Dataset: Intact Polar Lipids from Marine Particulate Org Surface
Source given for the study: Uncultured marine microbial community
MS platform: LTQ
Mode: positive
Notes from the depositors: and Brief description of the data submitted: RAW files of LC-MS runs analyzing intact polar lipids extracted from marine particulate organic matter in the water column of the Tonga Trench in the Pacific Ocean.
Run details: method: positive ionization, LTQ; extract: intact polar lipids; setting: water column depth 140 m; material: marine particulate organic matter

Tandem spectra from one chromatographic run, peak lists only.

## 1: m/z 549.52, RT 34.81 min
- abundant, over 50%: 540.869
- less abundant, 10 to 50%: 414.700,531.164,532.443
- low abundance, up to 10%: 221.123,333.760,355.727,385.147,406.104,406.847,415.358,475.111,497.004,519.151

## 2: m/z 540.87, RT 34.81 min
- abundant, over 50%: 406.217,414.668
- less abundant, 10 to 50%: 177.020,199.066,221.125,265.096,340.972,355.684,385.324,399.729,496.850,520.183
- low abundance, up to 10%: 239.036,242.939,287.075,297.199,308.996,353.174,378.335,397.168,403.366,415.500,429.048,447.019,488.263,503.177,518.807

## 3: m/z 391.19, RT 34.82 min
- abundant, over 50%: 148.954
- less abundant, 10 to 50%: 166.904,278.974,372.026,373.177
- low abundance, up to 10%: 113.014,259.772

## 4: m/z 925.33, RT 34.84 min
- abundant, over 50%: 291.295,881.408
- less abundant, 10 to 50%: 247.002,265.117,278.863,299.139,305.208,311.259,323.332,335.201,353.214,379.447,387.276,397.310,441.103,484.989,511.198,513.345,529.124,572.978,601.163,608.439,617.517,661.547,793.265,836.552,837.285,863.964,877.782,906.673
- low abundance, up to 10%: 281.039,425.223,557.228,733.343,838.555,907.596

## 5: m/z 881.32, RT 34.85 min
- abundant, over 50%: 291.152,353.191
- less abundant, 10 to 50%: 247.060,265.193,299.215,309.265,317.229,335.186,355.309,385.168,387.207,395.361,397.256,421.161,469.287,485.330,513.313,529.207,557.333,573.354,643.313,661.482,696.024,705.109,749.528,793.075,837.374,845.589,862.042,863.360
- low abundance, up to 10%: 327.062,350.367,443.094,545.399,611.567,686.895

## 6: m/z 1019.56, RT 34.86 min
- abundant, over 50%: 341.245,385.099
- less abundant, 10 to 50%: 309.380,353.005,397.098,428.736,441.218,485.284,529.278,573.294,617.190,619.788,649.550,667.243,679.429,692.894,711.017,737.242,738.938,767.303,799.374,856.763,887.562,931.418,957.500,975.471,982.565,1000.807
- low abundance, up to 10%: 351.101,353.664,561.428,644.908,749.026,755.314,825.302,974.028

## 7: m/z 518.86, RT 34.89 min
- abundant, over 50%: 384.202
- less abundant, 10 to 50%: 177.013,199.093,221.138,243.067,264.959,341.077,385.218,392.825,496.893
- low abundance, up to 10%: 286.977,309.133,340.251,353.169,362.253,370.730,377.725,397.064,459.251,472.942,474.801,476.362,503.300,510.423

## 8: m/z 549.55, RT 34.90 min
- abundant, over 50%: 540.850
- less abundant, 10 to 50%: 414.911,531.085
- low abundance, up to 10%: 251.742,355.806,377.733,399.739,406.445,475.063,519.133,532.136,532.857

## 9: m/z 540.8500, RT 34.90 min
- abundant, over 50%: 406.176
- less abundant, 10 to 50%: 177.068,199.020,221.100,243.123,265.095,295.692,341.264,353.180,385.205,415.307,496.875,518.892
- low abundance, up to 10%: 155.053,160.941,287.157,297.104,308.963,318.224,356.239,362.297,392.724,397.056,403.206,406.867,428.998,441.369,447.481,458.522,476.411,487.348,503.198,520.229,532.115

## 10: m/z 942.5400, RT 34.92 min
- abundant, over 50%: 925.344
- less abundant, 10 to 50%: 291.242,926.380
- low abundance, up to 10%: 335.122,353.151,397.190,617.311,881.435,882.532

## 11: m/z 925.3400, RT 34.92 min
- abundant, over 50%: 291.221,881.238,911.898
- less abundant, 10 to 50%: 299.328,309.085,335.199,336.958,343.186,353.051,361.110,397.408,425.021,438.850,441.167,485.220,503.436,529.019,557.469,573.290,601.416,617.378,630.971,646.475,661.451,665.296,687.066,705.293,753.530,793.519,835.460,837.625,863.543,867.267,896.591,900.186,905.992

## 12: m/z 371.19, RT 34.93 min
- abundant, over 50%: 328.949
- less abundant, 10 to 50%: 133.039,177.084,195.077,295.012,311.026,353.023
- low abundance, up to 10%: 203.005,221.085,265.055,268.875,283.213,286.965,327.281,330.008

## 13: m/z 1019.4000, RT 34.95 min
- abundant, over 50%: 308.934,385.143,529.422,617.253,766.992,931.190,947.738,1009.697
- less abundant, 10 to 50%: 297.360,353.089,355.347,397.351,441.527,443.101,485.323,487.369,517.076,573.402,591.433,647.922,660.135,667.480,711.494,723.344,767.721,781.169,796.312,799.400,887.163,913.128,975.339,983.340,985.254,1000.510
- low abundance, up to 10%: 440.762,605.472

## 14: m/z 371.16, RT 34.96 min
- abundant, over 50%: 133.060,177.066
- less abundant, 10 to 50%: 221.114,265.070,283.191,327.211,353.169
- low abundance, up to 10%: 175.026,195.049,239.127,309.234

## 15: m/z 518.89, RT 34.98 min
- abundant, over 50%: 384.121,392.703
- less abundant, 10 to 50%: 177.069,199.111,221.040,243.057,265.070,341.172,355.688,384.816,496.844,503.319
- low abundance, up to 10%: 155.016,252.125,286.986,295.723,297.204,309.147,340.113,353.133,361.975,377.677,385.426,459.133,474.835,476.054

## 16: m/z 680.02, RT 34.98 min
- abundant, over 50%: 517.290,661.435,663.410
- less abundant, 10 to 50%: 435.437,487.072,516.266,518.360,519.410,548.577,619.185,620.080,626.860,634.676,637.294,648.054,660.330,662.537
- low abundance, up to 10%: 309.317,434.443,437.431,441.212,455.307,471.747,506.289,566.446,606.258,615.117,624.444,633.566,636.514,639.179,643.429,645.155,649.190,666.532,670.061

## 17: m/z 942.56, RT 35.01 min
- abundant, over 50%: 925.368
- less abundant, 10 to 50%: 291.303,926.338
- low abundance, up to 10%: 309.103,335.070,353.129,485.234,529.223,573.286,617.245,881.421,923.617

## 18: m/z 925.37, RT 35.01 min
- abundant, over 50%: 291.156,335.242,799.231,837.436
- less abundant, 10 to 50%: 255.036,299.238,307.158,309.347,322.830,326.709,353.177,354.081,363.359,379.110,397.148,421.203,469.015,485.319,513.331,529.172,557.094,573.216,639.641,643.091,645.388,661.240,687.271,705.457,724.597,737.540,793.310,881.383,882.229,906.617,907.653,916.655

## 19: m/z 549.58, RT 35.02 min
- abundant, over 50%: 540.879
- less abundant, 10 to 50%: 414.659,531.320,532.440
- low abundance, up to 10%: 221.122,355.762,377.901,385.168,406.397,415.274,421.915,475.029,476.161,497.024,530.623

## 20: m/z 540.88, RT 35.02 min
- abundant, over 50%: 406.196,414.686
- less abundant, 10 to 50%: 199.155,221.138,243.075,265.055,286.960,341.223,355.717,377.656,385.114,406.796,415.314
- low abundance, up to 10%: 177.060,309.117,333.701,353.209,362.140,397.007,399.733,503.358,518.727,520.388,532.270

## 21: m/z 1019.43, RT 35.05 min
- abundant, over 50%: 385.068,529.258,737.186,767.490,975.362,994.788
- less abundant, 10 to 50%: 297.220,309.002,352.941,382.166,397.002,441.328,485.328,500.375,545.188,547.391,561.303,593.267,623.285,705.125,723.404,781.255,793.532,799.126,895.789,913.224,929.098,931.585,981.768,983.075,1003.409
- low abundance, up to 10%: 341.160,351.174,573.225,708.334,1001.727

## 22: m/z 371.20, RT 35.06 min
- abundant, over 50%: 328.964
- less abundant, 10 to 50%: 132.974,177.105,194.949,283.207,294.975,310.940,353.054
- low abundance, up to 10%: 116.879,221.080,265.066,268.859,314.174,327.130,330.028,354.093

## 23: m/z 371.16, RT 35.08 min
- abundant, over 50%: 133.015,177.095
- less abundant, 10 to 50%: 221.099,265.008,283.137,327.245,328.956,353.143
- low abundance, up to 10%: 194.996,239.098,309.136,311.027

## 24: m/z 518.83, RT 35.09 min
- abundant, over 50%: 384.320,392.654
- less abundant, 10 to 50%: 177.083,199.141,221.061,243.121,265.139,496.761,503.327
- low abundance, up to 10%: 155.006,273.802,287.003,303.258,309.134,340.400,341.266,355.840,385.359,393.353,397.057,474.816

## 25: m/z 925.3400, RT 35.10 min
- abundant, over 50%: 573.340,881.286
- less abundant, 10 to 50%: 263.030,265.059,291.267,299.214,309.193,335.309,353.142,441.495,443.461,457.135,503.446,513.441,529.405,557.335,600.997,617.220,661.445,707.070,712.799,749.467,793.583,799.444,820.382,837.370,907.246
- low abundance, up to 10%: 319.121,387.123,426.122,440.890,599.297,755.626,762.851,858.183,882.621

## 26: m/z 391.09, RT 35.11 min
- abundant, over 50%: 148.974
- less abundant, 10 to 50%: 166.991,279.001,371.987,373.272
- low abundance, up to 10%: 112.978,260.175,260.801

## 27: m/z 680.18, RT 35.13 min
- abundant, over 50%: 626.917,663.449
- less abundant, 10 to 50%: 486.380,487.073,517.323,519.287,548.474,567.120,618.936,623.285,648.051,660.747,661.476,662.669
- low abundance, up to 10%: 322.298,346.879,435.376,451.800,453.212,476.931,485.012,507.111,518.377,531.421,599.727,604.175,609.490,621.708,624.587,631.253,635.407,637.212,642.889,644.777,647.173,659.001

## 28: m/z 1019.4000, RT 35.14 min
- abundant, over 50%: 309.253,385.268
- less abundant, 10 to 50%: 341.405,353.279,355.128,396.988,415.243,468.973,485.114,546.936,577.399,636.203,652.549,661.393,679.628,715.450,749.476,755.399,767.288,869.633,870.267,917.830,931.247,974.718,975.357,982.723,1000.407
- low abundance, up to 10%: 295.863,307.132,623.047,635.282,667.275,781.905,912.974,947.377,957.442

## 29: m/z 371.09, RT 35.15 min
- abundant, over 50%: 328.974
- less abundant, 10 to 50%: 132.976,177.017,194.930,283.233,295.019,310.978,327.102,352.972
- low abundance, up to 10%: 116.884,203.050,221.052,265.102,268.773,314.248,329.973,354.112

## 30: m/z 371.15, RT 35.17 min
- abundant, over 50%: 133.000,177.114
- less abundant, 10 to 50%: 221.014,265.133,283.193,327.128,353.046
- low abundance, up to 10%: 175.092,195.014,239.118,309.103

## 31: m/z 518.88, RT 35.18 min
- abundant, over 50%: 384.197,392.669
- less abundant, 10 to 50%: 177.041,199.081,221.159,243.089,265.136,377.696,385.185,474.782,503.211
- low abundance, up to 10%: 155.108,286.881,297.253,309.131,341.145,353.132,397.207,403.309,476.321,496.920

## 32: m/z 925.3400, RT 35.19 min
- abundant, over 50%: 291.306,837.530
- less abundant, 10 to 50%: 265.189,317.269,335.184,343.082,353.027,359.287,362.854,395.051,425.003,441.807,454.990,469.314,485.286,511.330,513.304,514.209,516.833,530.328,538.822,557.484,573.502,574.152,645.397,661.447,686.614,749.534,775.120,794.943,799.112,845.264,880.950,881.685,899.612,905.957

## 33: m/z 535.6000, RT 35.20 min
- abundant, over 50%: 526.790
- less abundant, 10 to 50%: 281.012,414.867,517.085,518.899
- low abundance, up to 10%: 341.665,363.419,385.669,406.110,502.990,518.220

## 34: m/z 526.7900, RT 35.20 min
- abundant, over 50%: 406.111,414.659
- less abundant, 10 to 50%: 177.093,199.162,221.068,242.948,313.110,357.141,363.788,406.749,482.780,503.204,504.665
- low abundance, up to 10%: 239.039,251.763,265.117,287.024,309.087,311.059,353.176,392.112,392.887,401.001,407.704,415.431,416.073,507.372

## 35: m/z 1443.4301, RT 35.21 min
- abundant, over 50%: 1343.040,1353.479,1404.807,1407.425,1409.113,1409.791,1423.432,1424.469
- less abundant, 10 to 50%: 641.394,846.408,1049.329,1157.812,1163.563,1187.822,1248.651,1252.008,1255.388,1282.530,1293.695,1310.382,1324.435,1326.288,1329.717,1344.383,1346.192,1350.367,1363.097,1379.210,1381.940,1384.158,1397.763,1399.146,1406.040,1408.309,1419.677,1425.638

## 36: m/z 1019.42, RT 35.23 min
- abundant, over 50%: 341.378,385.127,440.991,601.562,880.842
- less abundant, 10 to 50%: 297.246,308.954,335.219,337.057,397.167,470.156,484.481,485.403,528.702,531.401,560.396,563.431,617.007,621.600,647.330,693.246,700.375,705.010,711.194,736.743,748.883,767.542,825.336,856.486,868.990,874.930,887.567,975.378,984.329
- low abundance, up to 10%: 401.120,649.171

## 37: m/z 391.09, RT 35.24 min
- abundant, over 50%: 148.938
- less abundant, 10 to 50%: 166.894,278.990,371.970,373.112
- low abundance, up to 10%: 112.981,260.027,260.784

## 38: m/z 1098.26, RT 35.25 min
- abundant, over 50%: 313.247,339.328,577.512,594.729
- less abundant, 10 to 50%: 337.283,401.294,575.473,576.540,593.278,595.512,737.596,739.459,821.410,934.416,1053.432,1060.625,1061.260,1063.108,1064.221,1065.318,1078.455,1079.478,1080.320,1081.278
- low abundance, up to 10%: 314.293,525.196,592.352,756.693,841.443,842.362,902.960,1025.179,1027.532,1062.408,1066.531,1077.467

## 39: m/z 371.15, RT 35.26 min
- abundant, over 50%: 132.956,176.981
- less abundant, 10 to 50%: 221.047,265.089,283.174,327.242,353.210
- low abundance, up to 10%: 195.008,239.164,309.269

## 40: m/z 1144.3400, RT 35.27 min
- abundant, over 50%: 955.639,1043.804,1099.345,1125.498,1126.580
- less abundant, 10 to 50%: 545.177,560.168,593.427,709.243,760.691,785.534,841.680,867.429,869.443,973.801,1031.810,1037.290,1041.558,1042.598,1055.417,1056.565,1060.370,1066.037,1085.449,1093.764,1101.553,1103.724,1107.090,1108.159,1111.363,1112.458,1113.176,1115.424,1116.968,1124.897,1127.776
